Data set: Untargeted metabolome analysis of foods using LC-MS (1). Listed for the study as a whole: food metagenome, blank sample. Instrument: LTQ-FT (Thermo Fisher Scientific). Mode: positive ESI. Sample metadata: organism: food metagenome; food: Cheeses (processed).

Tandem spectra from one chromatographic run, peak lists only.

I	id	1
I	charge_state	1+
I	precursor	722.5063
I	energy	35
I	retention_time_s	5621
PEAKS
pic 291.3163 / 6
pic 335.0924 / 4
pic 661.3945 / 4
pic 705.2950 / 100
$$$$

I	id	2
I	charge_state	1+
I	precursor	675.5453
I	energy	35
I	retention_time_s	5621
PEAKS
pic 362.1773 / 52
pic 433.4327 / 93
pic 515.2685 / 27
pic 521.4138 / 44
pic 545.4742 / 23
pic 561.4593 / 82
pic 573.6069 / 25
pic 589.2564 / 69
pic 617.7460 / 100
pic 659.1666 / 91
pic 659.8536 / 99
$$$$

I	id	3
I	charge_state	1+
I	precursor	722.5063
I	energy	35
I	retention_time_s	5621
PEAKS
pic 291.2589 / 6
pic 335.2430 / 3
pic 579.2412 / 3
pic 617.2982 / 4
pic 705.3004 / 100
pic 706.3473 / 29
$$$$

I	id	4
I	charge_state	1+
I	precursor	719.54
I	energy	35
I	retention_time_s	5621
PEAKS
pic 575.5474 / 6
pic 576.7827 / 20
pic 577.5754 / 100
pic 578.5587 / 36
$$$$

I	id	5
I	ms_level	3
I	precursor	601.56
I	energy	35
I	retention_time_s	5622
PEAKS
pic 174.9956 / 6
pic 189.1446 / 13
pic 245.3533 / 32
pic 247.2835 / 39
pic 249.3331 / 3
pic 263.2652 / 71
pic 265.3685 / 100
pic 266.9939 / 3
pic 301.4963 / 10
pic 319.3344 / 64
pic 321.3146 / 12
pic 337.4723 / 5
pic 339.4196 / 9
pic 387.4602 / 3
pic 397.8156 / 3
pic 415.1704 / 5
pic 491.5997 / 8
pic 509.3974 / 14
pic 527.5615 / 30
pic 545.4848 / 6
pic 583.6896 / 4
$$$$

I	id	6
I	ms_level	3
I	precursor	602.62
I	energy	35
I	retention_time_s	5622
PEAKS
pic 173.1072 / 27
pic 178.8384 / 20
pic 245.2702 / 22
pic 247.1197 / 43
pic 250.3074 / 22
pic 263.3437 / 87
pic 264.2825 / 35
pic 265.1876 / 93
pic 266.2263 / 100
pic 274.1631 / 14
pic 283.2802 / 16
pic 292.4578 / 19
pic 319.5115 / 54
pic 320.3105 / 23
pic 321.4276 / 29
pic 335.4160 / 15
pic 339.1770 / 19
pic 438.4128 / 17
pic 502.7287 / 15
pic 509.6247 / 25
pic 527.5881 / 30
pic 528.6642 / 39
$$$$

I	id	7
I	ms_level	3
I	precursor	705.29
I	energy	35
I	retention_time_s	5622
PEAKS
pic 221.1073 / 14
pic 247.2898 / 21
pic 261.2806 / 10
pic 265.2073 / 18
pic 291.1916 / 100
pic 299.3710 / 17
pic 304.9728 / 11
pic 309.1473 / 23
pic 317.3903 / 24
pic 335.0527 / 32
pic 361.0406 / 13
pic 386.7318 / 12
pic 441.3892 / 28
pic 469.3295 / 14
pic 485.0848 / 16
pic 491.0626 / 12
pic 528.9589 / 11
pic 573.3036 / 11
pic 579.3690 / 34
pic 617.3132 / 33
pic 661.2581 / 63
pic 686.9666 / 14
$$$$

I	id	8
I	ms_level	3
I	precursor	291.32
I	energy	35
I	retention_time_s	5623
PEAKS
pic 118.9933 / 7
pic 122.8842 / 4
pic 146.9830 / 60
pic 165.0668 / 80
pic 177.2721 / 18
pic 247.2095 / 100
$$$$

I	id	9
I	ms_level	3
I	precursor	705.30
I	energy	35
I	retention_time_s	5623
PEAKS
pic 216.9630 / 30
pic 279.3755 / 17
pic 289.0059 / 64
pic 304.2618 / 17
pic 309.2356 / 55
pic 323.1561 / 33
pic 335.1393 / 21
pic 340.6685 / 29
pic 353.1421 / 100
pic 387.2939 / 36
pic 397.5720 / 44
pic 403.1760 / 27
pic 425.1548 / 27
pic 441.5477 / 21
pic 466.9739 / 21
pic 513.3755 / 18
pic 529.5500 / 18
pic 578.9843 / 76
pic 579.6568 / 26
pic 617.4504 / 83
pic 661.7292 / 22
pic 687.5351 / 46
$$$$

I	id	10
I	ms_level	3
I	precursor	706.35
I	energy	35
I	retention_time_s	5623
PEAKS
pic 235.1268 / 23
pic 247.3069 / 21
pic 248.0566 / 12
pic 255.0686 / 21
pic 291.1434 / 100
pic 299.2586 / 39
pic 309.0843 / 43
pic 333.2449 / 13
pic 335.3018 / 46
pic 353.2187 / 20
pic 379.1365 / 22
pic 387.2221 / 12
pic 397.3030 / 21
pic 485.0983 / 24
pic 529.2875 / 20
pic 573.1995 / 14
pic 579.3046 / 19
pic 580.4204 / 13
pic 617.1711 / 31
pic 661.3518 / 44
pic 662.4583 / 13
pic 687.5594 / 24
$$$$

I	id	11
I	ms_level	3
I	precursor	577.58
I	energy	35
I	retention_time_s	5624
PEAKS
pic 175.1791 / 33
pic 177.0120 / 23
pic 237.1380 / 73
pic 239.0424 / 24
pic 240.1719 / 16
pic 241.0884 / 29
pic 245.3638 / 37
pic 246.4485 / 100
pic 263.1626 / 20
pic 264.2596 / 72
pic 265.3328 / 53
pic 297.2563 / 22
pic 302.5592 / 14
pic 313.4279 / 85
pic 314.3193 / 13
pic 319.4221 / 33
pic 321.4234 / 68
pic 391.3580 / 20
pic 429.8188 / 27
pic 457.1257 / 66
pic 475.3002 / 11
pic 503.6810 / 83
$$$$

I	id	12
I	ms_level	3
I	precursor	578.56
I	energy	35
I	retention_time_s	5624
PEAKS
pic 510.2670 / 25
pic 573.5781 / 100
$$$$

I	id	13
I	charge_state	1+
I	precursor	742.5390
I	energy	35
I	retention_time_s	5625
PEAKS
pic 601.5570 / 100
$$$$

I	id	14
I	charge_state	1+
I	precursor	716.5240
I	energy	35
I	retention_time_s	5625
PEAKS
pic 575.5250 / 100
$$$$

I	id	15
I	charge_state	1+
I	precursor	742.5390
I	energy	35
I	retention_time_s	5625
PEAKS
pic 601.5598 / 100
pic 602.5289 / 47
$$$$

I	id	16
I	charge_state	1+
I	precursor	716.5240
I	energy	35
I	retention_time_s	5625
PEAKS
pic 575.5309 / 100
pic 576.5084 / 36
$$$$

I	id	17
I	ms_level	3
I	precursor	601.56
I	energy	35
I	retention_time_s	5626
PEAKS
pic 174.9388 / 9
pic 177.1301 / 5
pic 202.9351 / 6
pic 213.2868 / 5
pic 215.2611 / 4
pic 221.2298 / 6
pic 231.4543 / 4
pic 241.2173 / 5
pic 245.2149 / 14
pic 247.2449 / 19
pic 263.3229 / 49
pic 265.2833 / 100
pic 303.3044 / 8
pic 319.2834 / 50
pic 321.3281 / 12
pic 337.3748 / 6
pic 339.4188 / 7
pic 491.6682 / 5
pic 509.4628 / 11
pic 527.5603 / 37
pic 545.5782 / 11
pic 547.7233 / 5
$$$$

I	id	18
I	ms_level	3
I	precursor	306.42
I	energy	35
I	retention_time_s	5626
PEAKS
pic 275.4541 / 100
$$$$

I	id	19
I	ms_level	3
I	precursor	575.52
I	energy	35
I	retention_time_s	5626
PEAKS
pic 163.1079 / 11
pic 175.3000 / 11
pic 177.1685 / 14
pic 178.9728 / 5
pic 203.0800 / 11
pic 205.2312 / 6
pic 213.1768 / 5
pic 220.8656 / 5
pic 227.3204 / 6
pic 235.6384 / 9
pic 237.2762 / 6
pic 239.1156 / 41
pic 245.1633 / 18
pic 255.2548 / 5
pic 259.2326 / 10
pic 263.2593 / 100
pic 273.2115 / 6
pic 283.3112 / 6
pic 313.3573 / 19
pic 319.2163 / 46
pic 335.5164 / 10
pic 501.6198 / 48
$$$$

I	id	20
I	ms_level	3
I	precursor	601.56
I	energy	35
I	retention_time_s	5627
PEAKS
pic 175.1497 / 5
pic 189.1890 / 5
pic 203.1409 / 5
pic 216.9123 / 10
pic 243.2271 / 6
pic 245.3278 / 13
pic 247.2395 / 19
pic 249.2384 / 6
pic 263.2574 / 53
pic 265.2742 / 100
pic 277.1420 / 6
pic 301.2906 / 5
pic 319.3027 / 51
pic 321.3536 / 15
pic 339.4359 / 8
pic 357.5681 / 5
pic 397.0858 / 4
pic 401.4385 / 4
pic 429.5945 / 5
pic 509.4903 / 10
pic 527.5728 / 41
pic 545.4046 / 11
$$$$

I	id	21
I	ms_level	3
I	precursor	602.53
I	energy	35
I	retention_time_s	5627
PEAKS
pic 173.2027 / 10
pic 174.9966 / 13
pic 189.1656 / 8
pic 201.2629 / 12
pic 241.1759 / 8
pic 245.2868 / 20
pic 246.2190 / 9
pic 247.0148 / 8
pic 263.1121 / 70
pic 264.8021 / 45
pic 265.4307 / 100
pic 301.3699 / 14
pic 319.4343 / 95
pic 320.4042 / 18
pic 339.2322 / 9
pic 340.5166 / 8
pic 380.4352 / 8
pic 386.8863 / 7
pic 388.5941 / 14
pic 509.8438 / 17
pic 527.4675 / 38
pic 545.8255 / 20
$$$$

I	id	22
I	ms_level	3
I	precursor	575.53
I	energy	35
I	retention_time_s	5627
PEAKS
pic 175.2174 / 22
pic 177.2171 / 11
pic 189.0074 / 17
pic 198.9936 / 14
pic 221.2407 / 16
pic 235.3105 / 7
pic 237.4114 / 5
pic 239.0984 / 85
pic 245.2517 / 44
pic 259.1438 / 10
pic 261.2697 / 10
pic 263.2880 / 100
pic 277.0370 / 8
pic 283.5131 / 9
pic 301.2879 / 21
pic 305.3256 / 7
pic 313.2775 / 22
pic 319.3865 / 81
pic 335.4258 / 9
pic 483.7390 / 11
pic 501.5778 / 42
pic 519.6147 / 21
$$$$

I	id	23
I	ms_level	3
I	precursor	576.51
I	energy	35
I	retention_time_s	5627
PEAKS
pic 165.1410 / 8
pic 175.0982 / 17
pic 188.9186 / 11
pic 203.2599 / 8
pic 221.1241 / 7
pic 237.0729 / 8
pic 239.1953 / 66
pic 243.0838 / 6
pic 245.2315 / 27
pic 249.2972 / 13
pic 255.2949 / 6
pic 261.1737 / 7
pic 263.2976 / 100
pic 265.3132 / 13
pic 301.3295 / 14
pic 313.3255 / 11
pic 319.3175 / 86
pic 321.4382 / 6
pic 335.2374 / 8
pic 501.5063 / 61
pic 502.6896 / 6
pic 519.4359 / 19
$$$$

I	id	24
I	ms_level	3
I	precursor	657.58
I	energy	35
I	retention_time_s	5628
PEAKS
pic 184.1021 / 17
pic 375.0858 / 10
pic 474.5059 / 83
pic 598.2856 / 100
pic 598.9293 / 4
$$$$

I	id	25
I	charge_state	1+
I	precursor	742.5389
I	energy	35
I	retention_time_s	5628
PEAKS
pic 601.4902 / 100
$$$$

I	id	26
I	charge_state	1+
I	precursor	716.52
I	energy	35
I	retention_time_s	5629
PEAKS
pic 575.5523 / 100
$$$$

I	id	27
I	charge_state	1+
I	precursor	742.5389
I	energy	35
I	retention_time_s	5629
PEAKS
pic 601.5965 / 84
pic 602.5654 / 100
$$$$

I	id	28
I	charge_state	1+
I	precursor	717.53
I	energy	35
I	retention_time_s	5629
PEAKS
pic 575.5137 / 100
pic 576.5971 / 10
$$$$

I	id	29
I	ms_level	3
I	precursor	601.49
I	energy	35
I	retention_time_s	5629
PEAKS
pic 171.1233 / 10
pic 175.1499 / 12
pic 177.2155 / 14
pic 185.2280 / 7
pic 189.2825 / 14
pic 203.1803 / 6
pic 221.1504 / 7
pic 235.0668 / 13
pic 245.3365 / 32
pic 247.2751 / 28
pic 263.3405 / 96
pic 265.3682 / 100
pic 283.3557 / 10
pic 301.4704 / 14
pic 319.4289 / 43
pic 321.3536 / 18
pic 337.4699 / 9
pic 339.0983 / 6
pic 397.3644 / 7
pic 509.6614 / 16
pic 527.6115 / 54
pic 545.3212 / 9
$$$$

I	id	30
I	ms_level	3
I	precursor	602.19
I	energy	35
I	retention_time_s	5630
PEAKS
pic 173.1484 / 12
pic 175.1909 / 27
pic 188.9478 / 5
pic 199.2414 / 6
pic 203.0455 / 6
pic 235.2376 / 7
pic 245.3079 / 21
pic 247.2227 / 13
pic 261.4364 / 4
pic 263.1877 / 71
pic 265.3088 / 100
pic 285.0986 / 5
pic 301.3820 / 7
pic 319.2450 / 90
pic 321.3554 / 36
pic 335.2993 / 7
pic 339.3570 / 11
pic 481.3790 / 15
pic 509.4922 / 10
pic 527.6373 / 58
pic 544.9175 / 10
pic 583.7654 / 6
$$$$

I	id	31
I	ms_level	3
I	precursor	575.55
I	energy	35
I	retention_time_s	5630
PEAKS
pic 165.1169 / 7
pic 175.0370 / 6
pic 177.0806 / 6
pic 179.0706 / 5
pic 189.2503 / 4
pic 199.2754 / 8
pic 201.1966 / 5
pic 203.3700 / 7
pic 217.1427 / 12
pic 221.1791 / 13
pic 239.1085 / 43
pic 242.9753 / 6
pic 245.4121 / 15
pic 249.0748 / 7
pic 261.3584 / 5
pic 263.3190 / 100
pic 273.3963 / 5
pic 301.3547 / 12
pic 319.2726 / 79
pic 483.6599 / 8
pic 501.5664 / 51
pic 519.4406 / 13
$$$$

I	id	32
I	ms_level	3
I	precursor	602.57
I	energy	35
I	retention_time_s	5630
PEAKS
pic 189.1018 / 11
pic 199.3735 / 12
pic 215.3566 / 9
pic 245.3089 / 15
pic 247.3722 / 10
pic 249.1213 / 10
pic 263.1954 / 81
pic 264.5780 / 27
pic 265.4087 / 100
pic 266.2806 / 15
pic 283.5106 / 11
pic 301.2292 / 12
pic 319.2769 / 95
pic 320.3790 / 8
pic 321.2180 / 17
pic 323.6834 / 7
pic 335.0990 / 7
pic 339.3899 / 8
pic 509.6362 / 9
pic 527.5159 / 11
pic 528.6834 / 17
pic 546.6493 / 8
$$$$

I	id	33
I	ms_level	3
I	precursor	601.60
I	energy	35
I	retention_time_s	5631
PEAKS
pic 187.1347 / 5
pic 189.0469 / 12
pic 227.4373 / 6
pic 243.2996 / 5
pic 245.3534 / 10
pic 247.2342 / 34
pic 255.4118 / 6
pic 263.2193 / 44
pic 265.3392 / 100
pic 273.4445 / 6
pic 277.3582 / 7
pic 301.1927 / 6
pic 303.1725 / 7
pic 319.3217 / 37
pic 323.5026 / 6
pic 339.3000 / 5
pic 491.6644 / 15
pic 509.5432 / 4
pic 527.3887 / 39
pic 527.9944 / 5
pic 545.7960 / 8
pic 547.7429 / 4
$$$$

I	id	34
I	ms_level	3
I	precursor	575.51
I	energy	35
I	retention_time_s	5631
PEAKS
pic 163.0128 / 7
pic 165.0723 / 7
pic 175.1284 / 9
pic 177.1714 / 6
pic 181.0516 / 7
pic 189.2335 / 10
pic 193.0016 / 7
pic 198.9615 / 6
pic 221.2090 / 9
pic 237.3460 / 14
pic 238.7534 / 26
pic 239.3719 / 31
pic 245.3337 / 44
pic 263.2222 / 100
pic 297.4877 / 10
pic 313.4568 / 16
pic 318.8455 / 5
pic 319.4733 / 57
pic 339.2106 / 5
pic 501.6621 / 42
pic 517.8852 / 5
pic 519.5302 / 6
$$$$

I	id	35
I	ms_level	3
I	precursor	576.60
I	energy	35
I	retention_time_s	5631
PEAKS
pic 171.2213 / 9
pic 175.1927 / 24
pic 187.1080 / 9
pic 191.2827 / 10
pic 217.1553 / 14
pic 239.1218 / 26
pic 240.0256 / 7
pic 241.2275 / 8
pic 243.3469 / 19
pic 245.0593 / 24
pic 246.4308 / 19
pic 249.4341 / 10
pic 263.2442 / 72
pic 265.3000 / 17
pic 277.4578 / 7
pic 301.5554 / 19
pic 313.3359 / 28
pic 319.1522 / 41
pic 361.3435 / 12
pic 417.4484 / 10
pic 483.6954 / 18
pic 501.5061 / 100
$$$$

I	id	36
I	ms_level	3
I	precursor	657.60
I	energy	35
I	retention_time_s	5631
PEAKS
pic 237.1982 / 10
pic 353.3083 / 13
pic 374.0843 / 6
pic 393.2705 / 6
pic 416.9275 / 4
pic 443.6899 / 6
pic 474.3590 / 55
pic 488.8954 / 10
pic 559.7417 / 8
pic 597.4979 / 15
pic 598.3843 / 100
$$$$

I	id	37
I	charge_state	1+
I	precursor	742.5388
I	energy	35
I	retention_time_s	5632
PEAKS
pic 601.5356 / 100
$$$$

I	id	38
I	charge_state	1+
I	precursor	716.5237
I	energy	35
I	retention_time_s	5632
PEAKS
pic 575.4975 / 100
$$$$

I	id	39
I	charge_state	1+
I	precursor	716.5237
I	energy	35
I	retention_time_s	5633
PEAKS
pic 575.5276 / 100
pic 576.4832 / 6
$$$$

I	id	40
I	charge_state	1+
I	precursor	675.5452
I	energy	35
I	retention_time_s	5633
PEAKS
pic 474.3818 / 4
pic 598.5351 / 5
pic 656.7768 / 10
pic 657.5665 / 100
$$$$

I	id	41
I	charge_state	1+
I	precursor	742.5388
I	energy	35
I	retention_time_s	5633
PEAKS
pic 601.5430 / 14
pic 602.7367 / 55
pic 603.5923 / 100
$$$$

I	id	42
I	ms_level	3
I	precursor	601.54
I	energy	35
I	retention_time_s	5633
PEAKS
pic 187.1676 / 4
pic 189.1460 / 4
pic 191.2232 / 9
pic 193.2687 / 4
pic 203.1127 / 8
pic 207.2242 / 4
pic 223.3263 / 5
pic 241.3203 / 5
pic 245.3326 / 21
pic 247.1632 / 12
pic 263.2417 / 50
pic 265.3601 / 100
pic 303.3166 / 8
pic 319.2971 / 59
pic 321.3945 / 16
pic 337.5129 / 7
pic 339.4975 / 7
pic 447.7393 / 3
pic 491.6461 / 4
pic 509.4655 / 4
pic 527.7072 / 31
pic 545.6617 / 10
$$$$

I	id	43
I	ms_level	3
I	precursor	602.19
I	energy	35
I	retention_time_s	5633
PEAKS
pic 174.7661 / 6
pic 177.3601 / 8
pic 187.0616 / 8
pic 189.1427 / 8
pic 191.2667 / 4
pic 203.1624 / 4
pic 223.2905 / 4
pic 245.3601 / 20
pic 247.3533 / 21
pic 263.1254 / 40
pic 265.3047 / 100
pic 319.2860 / 37
pic 321.5221 / 6
pic 323.2852 / 7
pic 335.4218 / 5
pic 337.4425 / 6
pic 339.3969 / 5
pic 491.5579 / 5
pic 509.6404 / 12
pic 527.6105 / 23
pic 545.5533 / 14
pic 583.5491 / 5
$$$$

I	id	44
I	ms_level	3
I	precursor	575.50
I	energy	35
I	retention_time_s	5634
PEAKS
pic 173.3195 / 6
pic 175.1320 / 10
pic 177.0840 / 6
pic 185.3387 / 7
pic 187.0614 / 5
pic 189.1133 / 12
pic 213.2745 / 7
pic 215.2764 / 11
pic 239.1864 / 77
pic 245.2761 / 31
pic 255.4188 / 7
pic 257.1695 / 7
pic 261.2086 / 8
pic 263.2743 / 100
pic 277.2492 / 5
pic 297.4281 / 7
pic 319.2975 / 87
pic 335.3788 / 7
pic 383.4107 / 5
pic 391.6403 / 7
pic 501.5672 / 35
pic 519.6868 / 10
$$$$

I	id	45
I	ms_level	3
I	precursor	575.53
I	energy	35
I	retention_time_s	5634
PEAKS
pic 171.1482 / 6
pic 175.0756 / 17
pic 177.2208 / 9
pic 178.9620 / 6
pic 184.9865 / 5
pic 189.0252 / 10
pic 201.1897 / 5
pic 215.2466 / 5
pic 221.2984 / 8
pic 239.1161 / 74
pic 245.2199 / 24
pic 247.0499 / 7
pic 249.1002 / 7
pic 263.2636 / 100
pic 265.4288 / 11
pic 297.4130 / 11
pic 301.3246 / 10
pic 313.1440 / 6
pic 319.3976 / 95
pic 483.5814 / 9
pic 501.4101 / 14
pic 519.4344 / 10
$$$$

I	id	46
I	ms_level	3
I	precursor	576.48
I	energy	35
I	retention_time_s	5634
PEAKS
pic 163.1606 / 7
pic 175.0222 / 6
pic 177.1427 / 7
pic 193.2317 / 9
pic 199.1006 / 7
pic 221.2210 / 6
pic 235.2686 / 7
pic 237.3290 / 8
pic 239.0924 / 62
pic 245.2844 / 30
pic 249.2530 / 10
pic 263.2545 / 100
pic 264.2404 / 10
pic 283.2417 / 11
pic 301.4336 / 8
pic 313.2894 / 23
pic 319.2596 / 88
pic 431.2966 / 6
pic 465.6998 / 6
pic 501.5266 / 60
pic 502.7966 / 8
pic 519.4368 / 13
$$$$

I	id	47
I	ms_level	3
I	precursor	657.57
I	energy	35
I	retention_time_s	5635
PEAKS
pic 184.0912 / 34
pic 264.2498 / 7
pic 474.7767 / 38
pic 597.2236 / 10
pic 598.3724 / 100
pic 599.1135 / 4
$$$$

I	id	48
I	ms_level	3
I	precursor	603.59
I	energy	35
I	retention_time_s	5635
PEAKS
pic 187.3471 / 7
pic 222.3484 / 9
pic 235.0920 / 12
pic 245.4305 / 18
pic 246.3408 / 6
pic 247.3478 / 28
pic 249.3276 / 10
pic 250.3340 / 8
pic 261.4554 / 16
pic 262.6526 / 7
pic 263.7579 / 37
pic 264.7121 / 22
pic 265.3571 / 100
pic 266.3235 / 37
pic 267.4292 / 29
pic 318.2173 / 14
pic 319.2928 / 24
pic 321.3770 / 15
pic 323.2474 / 12
pic 339.3934 / 49
pic 493.6431 / 6
pic 529.8222 / 11
$$$$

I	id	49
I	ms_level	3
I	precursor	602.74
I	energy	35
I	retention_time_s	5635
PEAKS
pic 175.1142 / 29
pic 190.7646 / 29
pic 204.2366 / 100
pic 236.8266 / 78
pic 264.2261 / 29
pic 265.2489 / 76
pic 265.8515 / 82
pic 295.5666 / 34
pic 303.0765 / 78
pic 372.7360 / 85
pic 392.9720 / 46
pic 472.1413 / 25
pic 494.1157 / 29
pic 510.4877 / 42
pic 547.7168 / 89
$$$$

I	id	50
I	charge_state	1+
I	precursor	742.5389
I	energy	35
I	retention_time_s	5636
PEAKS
pic 601.5215 / 8
pic 602.8857 / 29
pic 603.6055 / 100
$$$$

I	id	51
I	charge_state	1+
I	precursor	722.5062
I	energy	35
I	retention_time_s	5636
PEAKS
pic 291.1660 / 7
pic 335.1497 / 4
pic 617.3049 / 3
pic 661.4616 / 3
pic 705.3780 / 100
$$$$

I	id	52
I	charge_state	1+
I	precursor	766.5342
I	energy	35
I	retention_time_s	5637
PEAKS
pic 291.2596 / 7
pic 335.2360 / 6
pic 625.4761 / 34
pic 661.3618 / 5
pic 705.2936 / 5
pic 722.5333 / 4
pic 749.2919 / 100
$$$$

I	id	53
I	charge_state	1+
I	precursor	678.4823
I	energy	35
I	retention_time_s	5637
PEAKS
pic 291.2380 / 5
pic 335.1155 / 4
pic 535.3048 / 7
pic 573.3448 / 4
pic 661.3741 / 100
$$$$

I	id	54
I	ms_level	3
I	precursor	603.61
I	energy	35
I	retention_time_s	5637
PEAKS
pic 175.9236 / 20
pic 193.0708 / 22
pic 217.2822 / 14
pic 245.4392 / 18
pic 247.1928 / 38
pic 263.1585 / 56
pic 264.4730 / 100
pic 265.3422 / 77
pic 266.3552 / 86
pic 267.3242 / 18
pic 297.5873 / 16
pic 303.7090 / 19
pic 319.2937 / 31
pic 320.3723 / 50
pic 321.3838 / 49
pic 333.2931 / 22
pic 335.4570 / 18
pic 339.2220 / 45
pic 340.4464 / 16
pic 511.7530 / 35
pic 529.4307 / 69
pic 547.4746 / 35
$$$$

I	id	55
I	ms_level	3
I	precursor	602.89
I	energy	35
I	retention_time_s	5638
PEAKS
pic 178.1386 / 8
pic 189.1818 / 21
pic 205.2903 / 10
pic 249.1259 / 24
pic 263.3847 / 11
pic 264.2802 / 27
pic 265.3266 / 100
pic 266.0727 / 31
pic 267.3110 / 19
pic 284.4109 / 3
pic 286.2531 / 20
pic 303.2349 / 9
pic 319.3718 / 17
pic 320.5168 / 28
pic 338.6046 / 10
pic 339.3137 / 5
pic 417.1190 / 7
pic 511.7520 / 22
pic 528.4130 / 17
pic 529.7571 / 14
pic 547.5627 / 11
$$$$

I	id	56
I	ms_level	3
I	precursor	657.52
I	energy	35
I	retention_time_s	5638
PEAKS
pic 184.1190 / 52
pic 236.4596 / 11
pic 318.2669 / 26
pic 473.8148 / 9
pic 474.5358 / 27
pic 598.0515 / 88
pic 598.6959 / 100
pic 603.8992 / 10
$$$$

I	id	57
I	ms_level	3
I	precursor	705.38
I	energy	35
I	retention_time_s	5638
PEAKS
pic 221.0640 / 12
pic 247.2140 / 22
pic 273.2373 / 10
pic 279.2845 / 11
pic 289.2167 / 15
pic 291.2501 / 100
pic 297.0315 / 14
pic 309.5295 / 18
pic 317.3705 / 26
pic 335.0798 / 50
pic 353.0195 / 12
pic 378.7032 / 15
pic 397.1135 / 16
pic 441.4409 / 12
pic 511.1646 / 19
pic 529.2527 / 14
pic 573.2883 / 34
pic 579.3066 / 32
pic 617.3298 / 46
pic 645.8170 / 9
pic 661.3263 / 91
pic 687.2194 / 17
$$$$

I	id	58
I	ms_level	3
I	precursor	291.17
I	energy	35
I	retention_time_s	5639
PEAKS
pic 145.1662 / 7
pic 165.1612 / 30
pic 187.0649 / 10
pic 247.1459 / 100
$$$$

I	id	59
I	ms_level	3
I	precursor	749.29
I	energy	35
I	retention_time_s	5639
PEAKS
pic 247.4861 / 35
pic 291.3742 / 85
pic 334.9797 / 100
pic 566.4061 / 84
pic 626.5250 / 44
pic 705.2825 / 75
$$$$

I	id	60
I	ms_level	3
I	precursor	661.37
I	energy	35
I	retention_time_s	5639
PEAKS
pic 218.7873 / 13
pic 235.0295 / 43
pic 247.2300 / 33
pic 255.1845 / 16
pic 264.9284 / 10
pic 271.2026 / 8
pic 289.2830 / 13
pic 291.2965 / 100
pic 299.2548 / 12
pic 308.9410 / 15
pic 317.1417 / 24
pic 322.8284 / 12
pic 335.2967 / 69
pic 343.3324 / 24
pic 448.9235 / 8
pic 485.2848 / 8
pic 529.1774 / 21
pic 535.4020 / 55
pic 554.8110 / 8
pic 573.2371 / 65
pic 617.4104 / 60
pic 643.1583 / 24
$$$$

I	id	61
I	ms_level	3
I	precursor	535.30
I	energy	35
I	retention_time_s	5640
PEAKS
pic 160.9540 / 23
pic 175.2285 / 25
pic 177.2920 / 41
pic 208.9734 / 46
pic 251.0176 / 31
pic 309.1369 / 100
pic 385.6630 / 25
pic 447.0776 / 46
$$$$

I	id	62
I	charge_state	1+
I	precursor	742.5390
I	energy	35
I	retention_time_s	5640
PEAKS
pic 601.6071 / 7
pic 602.5741 / 17
pic 603.6351 / 100
$$$$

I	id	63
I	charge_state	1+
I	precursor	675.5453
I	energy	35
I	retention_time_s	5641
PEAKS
pic 598.4199 / 4
pic 657.4971 / 100
pic 658.5402 / 13
$$$$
